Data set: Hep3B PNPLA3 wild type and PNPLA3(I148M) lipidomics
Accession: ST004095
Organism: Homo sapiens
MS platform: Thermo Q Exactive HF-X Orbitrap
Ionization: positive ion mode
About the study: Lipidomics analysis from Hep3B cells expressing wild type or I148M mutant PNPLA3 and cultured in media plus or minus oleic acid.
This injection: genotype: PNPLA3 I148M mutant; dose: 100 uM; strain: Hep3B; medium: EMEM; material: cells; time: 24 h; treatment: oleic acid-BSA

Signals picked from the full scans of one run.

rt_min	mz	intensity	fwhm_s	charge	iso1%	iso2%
10.39	766.5587	2.2e6	8	1	56	-
10.39	749.5326	1.7e6	9	1	51	-
10.39	808.4856	7.4e5	5	-	-	-
10.39	802.4725	6.4e5	9	-	-	-
10.39	723.5739	6.3e5	16	-	-	-
10.39	574.4462	6.2e5	8	1	39	-
10.39	770.7389	5.8e5	7	-	-	-
10.39	758.3804	5.3e5	7	-	-	-
10.40	623.5029	5.7e6	8	1	41	-
10.40	786.4997	4.7e6	6	1	45	-
10.40	1528.0376	2.2e6	6	1	112	54
10.40	1050.6936	1.2e6	9	1	68	-
10.40	1571.0881	1.0e6	9	-	-	-
10.40	1482.0522	5.8e5	10	1	87	-
10.42	1539.0611	7.2e5	8	1	101	-
10.42	738.5445	6.1e5	7	-	-	-
10.43	707.6056	4.6e6	14	1	52	-
10.43	822.5274	2.4e6	9	1	51	25
10.43	386.3413	8.6e5	14	-	-	-
10.43	744.6979	5.8e5	14	1	57	-
10.45	729.6611	6.5e6	15	-	-	-
10.45	492.4772	4.9e6	7	1	38	7
10.45	532.4699	4.4e6	8	1	34	-
10.45	510.4879	3.4e6	8	1	35	-
10.45	885.5485	3.3e6	6	1	59	-
10.45	907.5309	1.2e6	5	1	34	-
10.45	554.5253	8.7e5	4	-	-	-
10.45	703.5441	6.8e5	14	-	-	-
10.46	730.6802	3.5e6	15	-	-	-
10.46	726.5063	2.2e6	7	1	40	-
10.46	691.5743	1.4e6	11	1	40	-
10.46	727.6707	1.3e6	15	1	54	-
10.46	384.3257	9.4e5	16	-	-	-
10.46	526.4828	5.3e5	8	-	-	-
10.48	884.6072	1.2e6	11	1	42	-
10.48	866.5756	9.4e5	7	1	47	-
10.48	816.5497	8.9e5	10	1	57	-
10.48	732.6893	6.4e5	7	-	-	-
10.48	844.6134	5.7e5	12	-	-	-
10.49	887.5634	6.7e6	6	1	56	12
10.49	862.6247	4.5e6	8	1	52	21
10.49	755.5564	4.2e6	8	-	-	-
10.49	909.5450	2.1e6	6	1	63	30
10.49	747.5626	1.4e6	20	-	-	-
10.49	785.5800	1.2e6	31	-	-	-
10.49	734.5689	1.1e6	9	1	53	-
10.49	882.6011	1.0e6	12	1	55	-
10.49	709.6914	6.4e5	10	-	-	-
10.49	758.7133	5.6e5	15	-	-	-
10.51	589.5189	9.4e5	7	1	33	-
10.51	1679.1305	7.0e5	4	1	82	-
10.51	607.3910	6.0e5	9	-	-	-
10.52	928.5912	1.5e6	8	1	43	24
10.54	666.6584	6.0e6	12	1	25	-
10.54	797.5303	5.0e6	9	1	45	16
10.54	750.5648	2.1e6	14	1	62	-
10.54	651.5348	1.1e6	5	1	40	-
10.54	265.2523	5.3e5	7	-	-	-
10.54	604.5379	5.3e5	6	-	-	-
10.55	690.5403	1.9e6	12	1	40	-
10.55	748.5111	1.3e6	28	-	-	-
10.55	836.5920	7.7e5	8	-	-	-
10.55	813.4967	6.8e5	9	-	-	-
10.55	1519.0906	5.1e5	4	-	-	-
10.55	610.5766	5.1e5	9	-	-	-
10.57	786.5282	3.7e6	15	-	-	-
10.57	1568.1184	1.1e6	4	1	49	-
10.58	752.5211	6.7e6	9	1	44	-
10.58	890.5748	6.2e6	6	1	53	14
10.58	1478.1142	4.5e6	5	1	92	46
10.58	603.5345	1.5e6	7	-	-	-
10.58	1500.0956	1.2e6	5	1	110	-
10.58	1465.1041	5.8e5	6	-	-	-
10.60	741.5286	5.9e6	13	1	39	-
10.60	613.5189	5.2e6	6	1	35	-
10.60	873.5505	2.2e6	4	1	56	-
10.60	740.5589	1.1e6	7	1	62	-
10.60	1577.1225	7.0e5	4	-	-	-
10.61	707.5846	3.4e6	10	-	-	-
10.61	703.6672	2.9e6	11	-	-	-
10.61	703.6888	2.5e6	13	-	-	-
10.61	703.9178	2.0e6	6	1	49	-
10.61	1460.1221	1.1e6	11	-	-	-
10.61	916.5902	1.0e6	5	-	-	-
10.61	639.5325	8.2e5	11	-	-	-
10.61	1073.8316	6.0e5	4	-	-	-
10.63	703.4810	3.5e6	13	-	-	-
10.63	703.4395	1.4e6	15	-	-	-
10.63	1486.1381	1.1e6	6	-	-	-
10.63	1455.0938	9.4e5	4	1	108	-
10.63	1433.1049	8.4e5	5	-	-	-
10.64	703.5175	6.5e6	10	-	-	-
10.64	1428.1234	4.7e6	7	1	98	43
10.64	722.5461	2.8e6	9	2	79	-
10.64	787.5274	2.4e6	13	-	-	-
10.64	703.7102	2.3e6	10	-	-	-
10.64	214.3657	1.9e6	7	-	-	-
10.64	1065.8489	1.9e6	9	2	91	-
10.64	1076.8415	1.7e6	8	2	163	-
10.64	726.0605	9.9e5	8	-	-	-
10.64	714.5622	7.4e5	5	-	-	-
10.66	703.4603	2.4e6	8	-	-	-
10.66	728.5668	1.3e6	9	-	-	-
10.66	1428.6271	1.1e6	4	-	-	-
10.66	743.5333	9.7e5	11	-	-	-
10.66	1388.1904	6.8e5	4	-	-	-
10.66	1074.8365	6.4e5	8	-	-	-
10.66	346.3331	6.3e5	7	-	-	-
10.67	1459.1186	1.3e6	11	-	-	-
10.67	391.7772	1.3e6	11	-	-	-
10.68	742.5625	6.6e6	8	1	57	-
10.68	1445.1268	5.5e6	7	1	75	43
10.68	703.2333	2.4e6	6	2	69	-
10.68	1467.1044	1.7e6	9	1	95	67
10.68	1418.1330	9.1e5	7	-	-	-
10.68	704.7340	6.4e5	12	-	-	-
10.70	698.1486	7.2e6	11	-	-	-
10.70	709.0632	6.9e6	11	-	-	-
10.70	685.5669	4.4e6	10	1	41	-
10.70	569.5416	3.7e6	6	-	-	-
10.70	376.3953	3.4e6	4	-	-	-
10.70	699.1410	3.2e6	11	1	25	-
10.70	710.0781	3.0e6	11	1	26	-
10.70	811.5306	1.9e6	11	-	-	-
10.70	793.5422	1.3e6	13	-	-	-
10.70	701.5586	7.6e5	6	-	-	-
10.70	1461.1247	7.4e5	4	-	-	-
10.70	313.3207	7.2e5	6	-	-	-
10.72	812.5434	7.1e6	5	1	51	-
10.72	776.5811	4.3e6	10	1	46	-
10.72	702.6514	4.1e6	10	-	-	-
10.72	661.5287	3.5e6	4	1	56	-
10.72	729.6621	3.3e6	5	-	-	-
10.72	709.5832	1.8e6	7	-	-	-
10.72	730.6824	1.6e6	5	1	44	-
10.72	214.3688	1.5e6	5	-	-	-
10.72	774.5267	1.5e6	8	-	-	-
10.72	563.5040	1.2e6	9	-	-	-
10.72	684.6101	8.2e5	5	-	-	-
10.72	702.5079	7.5e5	7	-	-	-
10.73	667.6138	7.7e6	10	1	46	11
10.73	1509.1368	5.1e6	7	1	81	48
10.73	778.5352	4.0e6	5	-	-	-
10.73	558.4849	3.2e6	5	1	41	-
10.73	836.5439	1.7e6	8	1	57	-
10.73	820.5871	1.7e6	13	-	-	-
10.73	806.6389	1.7e6	7	-	-	-
10.73	908.6169	1.5e6	7	1	57	-
10.73	718.6443	1.0e6	8	-	-	-
10.73	769.5581	7.6e5	6	-	-	-
10.73	262.2523	6.1e5	5	-	-	-
10.74	665.6557	6.6e6	7	1	45	-
10.74	745.6553	2.4e6	4	-	-	-
10.74	844.5257	2.4e6	7	1	63	-
10.74	799.9150	1.9e6	11	-	-	-
10.74	800.9067	1.1e6	6	-	-	-
10.76	1612.1316	3.8e6	5	1	102	53
10.78	1512.0981	7.3e6	9	1	87	45
10.78	1409.1054	3.4e6	6	1	93	41
10.78	1638.1446	1.3e6	9	1	124	66
10.78	725.5191	8.3e5	7	-	-	-
10.78	594.4858	7.0e5	7	-	-	-
10.79	813.3053	1.8e6	12	-	-	-
10.79	1444.1777	1.2e6	6	-	-	-
10.79	705.5255	9.1e5	10	-	-	-
10.80	760.6279	6.6e6	8	1	55	-
10.80	798.5278	2.0e6	9	1	59	-
10.80	772.5764	1.7e6	14	-	-	-
10.80	201.6386	8.8e5	8	-	-	-
10.80	201.6435	6.5e5	5	-	-	-
10.82	737.6399	7.4e6	8	-	-	-
10.82	707.5999	4.7e6	7	1	38	-
10.82	706.5943	4.4e6	11	-	-	-
10.82	744.4956	4.2e6	11	1	46	17
10.82	723.6008	1.5e6	11	-	-	-
10.82	732.8142	9.7e5	7	-	-	-
10.83	701.0835	4.3e6	10	-	-	-
10.83	712.0567	4.1e6	9	-	-	-
10.83	714.5056	2.3e6	11	-	-	-
10.83	706.4445	2.0e6	10	-	-	-
10.83	702.0727	1.8e6	10	-	-	-
10.83	713.0728	1.8e6	10	-	-	-
10.83	706.6519	1.5e6	6	-	-	-
10.83	706.1840	1.4e6	6	2	89	-
10.83	1445.1837	9.9e5	7	-	-	-
10.85	712.5451	1.7e6	7	1	48	-
10.85	706.1980	1.1e6	9	-	-	-
10.85	826.5998	7.2e5	6	-	-	-
10.86	722.5526	3.8e6	6	1	40	-
10.86	858.5991	1.7e6	8	-	-	-
10.86	706.8734	1.3e6	4	-	-	-
10.86	208.1473	8.0e5	4	-	-	-
10.86	208.1425	7.4e5	5	-	-	-
10.88	839.6486	1.6e6	9	-	-	-
10.88	825.6089	1.3e6	9	-	-	-
10.89	1488.0966	1.4e6	5	-	-	-
10.91	786.5029	4.8e6	6	1	58	-
10.91	1564.1314	4.1e6	6	1	118	-
10.91	770.5076	2.8e6	19	1	54	-
10.91	751.5714	1.7e6	12	-	-	-
